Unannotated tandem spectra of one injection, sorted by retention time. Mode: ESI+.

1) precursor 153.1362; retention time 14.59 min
84.055:6 / 84.080:6 / 94.065:5 / 96.046:7 / 96.080:8 / 108.078:6 / 110.081:6 / 111.066:12 / 111.089:6 / 112.086:4 / 135.052:5 / 136.060:4 / 137.081:4 / 153.137:100

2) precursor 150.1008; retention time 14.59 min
79.056:5 / 80.951:6 / 95.055:3 / 108.066:5 / 108.078:5 / 108.901:3 / 110.069:5 / 133.075:25 / 134.076:11 / 150.103:100

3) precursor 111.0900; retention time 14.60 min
88.003:3 / 89.002:1 / 94.060:1 / 96.983:1 / 97.009:8 / 97.111:1 / 97.132:1 / 98.006:1 / 100.010:1 / 106.014:5 / 109.020:1 / 111.090:100

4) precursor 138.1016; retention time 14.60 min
79.887:2 / 80.951:2 / 95.059:4 / 96.054:2 / 96.078:2 / 97.073:2 / 97.086:2 / 120.081:3 / 121.087:3 / 121.985:3 / 122.090:2 / 138.100:100

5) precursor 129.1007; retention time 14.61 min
84.078:4 / 87.091:8 / 88.075:6 / 88.094:7 / 117.981:3 / 119.951:4 / 129.101:100

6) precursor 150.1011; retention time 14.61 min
109.069:10 / 111.089:6 / 122.080:8 / 132.054:4 / 133.075:11 / 133.918:8 / 134.068:7 / 134.083:8 / 135.074:7 / 137.091:5 / 150.101:100

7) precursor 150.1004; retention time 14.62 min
91.037:6 / 108.051:7 / 108.080:6 / 111.067:8 / 133.073:15 / 133.103:10 / 134.070:13 / 150.101:100

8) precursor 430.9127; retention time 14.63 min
90.951:9 / 90.976:54 / 148.031:14 / 158.963:52 / 186.077:17 / 186.982:10 / 204.127:13 / 226.916:12 / 226.950:100 / 252.866:9 / 294.935:20 / 296.825:9 / 338.834:11 / 340.255:9 / 360.922:14 / 362.930:9 / 382.873:16 / 384.017:12 / 402.801:11 / 415.793:11 / 421.167:14 / 428.329:12

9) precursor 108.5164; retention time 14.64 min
89.004:65 / 98.015:100 / 100.012:79 / 101.014:100

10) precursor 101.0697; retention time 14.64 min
88.023:3 / 89.001:3 / 97.015:2 / 97.953:2 / 98.006:9 / 99.008:2 / 101.069:100

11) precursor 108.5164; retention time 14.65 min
78.000:7 / 84.004:3 / 85.947:3 / 86.006:7 / 87.004:38 / 89.948:1 / 96.008:14 / 97.011:6 / 97.031:2 / 98.013:100 / 98.949:4 / 99.013:7 / 103.911:3 / 104.036:2 / 105.008:4 / 106.014:8 / 107.015:11

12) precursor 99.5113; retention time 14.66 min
78.997:5 / 82.065:2 / 87.002:6 / 88.003:39 / 89.000:7 / 92.948:2 / 96.009:12 / 96.982:2 / 97.009:100 / 97.067:1 / 97.959:2 / 98.007:30

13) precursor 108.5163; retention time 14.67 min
77.997:13 / 86.006:8 / 86.059:4 / 87.003:100 / 87.027:3 / 88.004:3 / 88.907:3 / 92.916:4 / 95.030:7 / 95.969:4 / 96.009:85 / 97.006:3 / 97.028:7 / 98.011:48 / 98.084:3 / 99.946:3 / 104.037:3 / 105.015:4 / 106.016:11

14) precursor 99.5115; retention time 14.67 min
74.998:4 / 78.998:8 / 79.010:4 / 79.997:3 / 87.002:18 / 88.003:70 / 88.997:6 / 90.946:6 / 92.947:4 / 96.009:8 / 97.009:100 / 98.006:16

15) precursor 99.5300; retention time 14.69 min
74.936:3 / 78.992:3 / 87.004:55 / 88.005:10 / 89.001:5 / 90.947:5 / 92.948:3 / 96.007:54 / 97.008:100 / 98.007:26

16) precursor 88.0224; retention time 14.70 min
86.007:100 / 88.022:96

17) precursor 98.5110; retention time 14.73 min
74.938:2 / 77.999:6 / 79.018:2 / 86.005:9 / 87.003:93 / 88.003:2 / 90.944:10 / 95.010:4 / 95.030:3 / 96.008:100 / 96.029:5 / 97.010:7

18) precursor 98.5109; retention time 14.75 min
76.989:2 / 77.997:9 / 86.004:7 / 87.003:62 / 87.073:2 / 88.007:6 / 89.007:2 / 90.947:3 / 95.010:7 / 96.008:100 / 97.007:6

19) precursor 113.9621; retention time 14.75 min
89.950:3 / 90.946:36 / 91.004:1 / 91.949:1 / 93.951:1 / 99.001:1 / 100.006:1 / 100.943:6 / 104.009:1 / 107.013:1 / 108.010:1 / 108.956:14 / 109.117:1 / 110.018:1 / 110.929:1 / 111.990:1 / 113.962:100

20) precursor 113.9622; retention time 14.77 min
84.959:1 / 89.999:2 / 90.947:26 / 90.993:1 / 91.949:1 / 99.007:2 / 100.942:5 / 108.010:2 / 108.956:7 / 110.952:1 / 113.962:100

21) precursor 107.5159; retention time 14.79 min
86.005:100 / 87.002:32 / 95.008:35 / 95.040:24 / 96.011:17 / 96.999:20 / 104.014:20

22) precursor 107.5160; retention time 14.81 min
86.005:100 / 86.988:10 / 95.014:70 / 96.010:19 / 99.011:19 / 104.016:21 / 105.028:21

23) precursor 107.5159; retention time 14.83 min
78.995:30 / 86.005:100 / 87.003:36 / 94.990:16 / 95.011:34

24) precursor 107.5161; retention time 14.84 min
77.999:24 / 86.004:100 / 86.026:21 / 88.005:19 / 95.012:90 / 96.986:17 / 97.008:32 / 98.014:21 / 102.022:12

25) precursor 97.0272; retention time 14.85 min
76.996:6 / 78.002:23 / 86.006:11 / 87.003:100 / 87.027:6 / 90.946:7 / 95.009:26

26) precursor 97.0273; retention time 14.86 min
77.996:13 / 82.997:12 / 87.003:100 / 90.942:8

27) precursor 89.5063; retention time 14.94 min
77.998:7 / 79.015:2 / 86.006:4 / 87.003:100 / 87.075:1 / 87.103:1

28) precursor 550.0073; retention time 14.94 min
115.959:17 / 133.970:17 / 151.980:5 / 232.919:4 / 247.931:6 / 431.219:4 / 457.781:4 / 476.269:4 / 478.767:4 / 485.752:4 / 490.719:4 / 493.080:5 / 498.241:7 / 502.827:4 / 518.157:5 / 526.808:4 / 526.992:100 / 527.493:25 / 527.983:8 / 537.001:10 / 537.506:4 / 538.494:16

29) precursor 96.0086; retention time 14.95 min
74.937:5 / 77.038:6 / 82.013:6 / 87.003:100 / 89.999:9 / 96.010:83

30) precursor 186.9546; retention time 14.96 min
90.944:22 / 114.968:13 / 115.960:11 / 116.971:30 / 118.940:30 / 118.967:12 / 119.946:17 / 123.942:18 / 124.962:9 / 125.956:13 / 126.976:11 / 128.951:23 / 135.945:15 / 136.950:34 / 146.962:15 / 153.950:10 / 154.961:15 / 162.006:11 / 163.937:65 / 174.983:10 / 181.948:100 / 184.969:25

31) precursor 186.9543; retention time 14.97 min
90.946:23 / 91.955:13 / 105.934:19 / 114.969:42 / 117.980:29 / 118.946:21 / 118.965:14 / 119.978:11 / 123.943:26 / 128.951:14 / 131.974:15 / 136.954:28 / 143.962:9 / 145.931:16 / 153.953:46 / 159.967:22 / 161.943:10 / 163.939:60 / 179.954:12 / 181.949:100 / 182.955:12 / 184.965:13

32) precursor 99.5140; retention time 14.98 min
77.998:3 / 79.018:4 / 79.942:2 / 86.005:4 / 86.952:2 / 87.004:100 / 88.002:6 / 88.022:8 / 89.019:2 / 90.947:10 / 95.011:5 / 96.008:66 / 96.058:3 / 97.010:10 / 97.949:3 / 97.968:3

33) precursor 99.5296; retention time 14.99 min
74.937:2 / 76.933:2 / 77.999:5 / 81.935:2 / 86.007:2 / 87.004:100 / 88.004:1 / 88.024:6 / 90.005:2 / 90.930:1 / 90.949:7 / 95.012:2 / 96.009:77 / 96.113:2 / 97.008:7 / 97.028:1 / 98.007:4

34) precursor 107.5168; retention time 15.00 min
77.997:7 / 78.993:3 / 81.935:2 / 86.007:9 / 87.004:100 / 95.011:2 / 96.008:52 / 97.009:6 / 98.016:4 / 98.940:2 / 99.010:2 / 99.932:1 / 99.950:5 / 100.941:3 / 105.014:5 / 105.047:1

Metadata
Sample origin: Citrus sinensis
Acquired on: maXis 4G
Preparation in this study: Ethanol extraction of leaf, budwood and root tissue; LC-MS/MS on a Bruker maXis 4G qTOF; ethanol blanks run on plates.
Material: Budwood
Disease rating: 3
Setting: orchard grove
Genotype: rootstock Swingle
Extract: ethanol
Strain: Valencia scion
Study: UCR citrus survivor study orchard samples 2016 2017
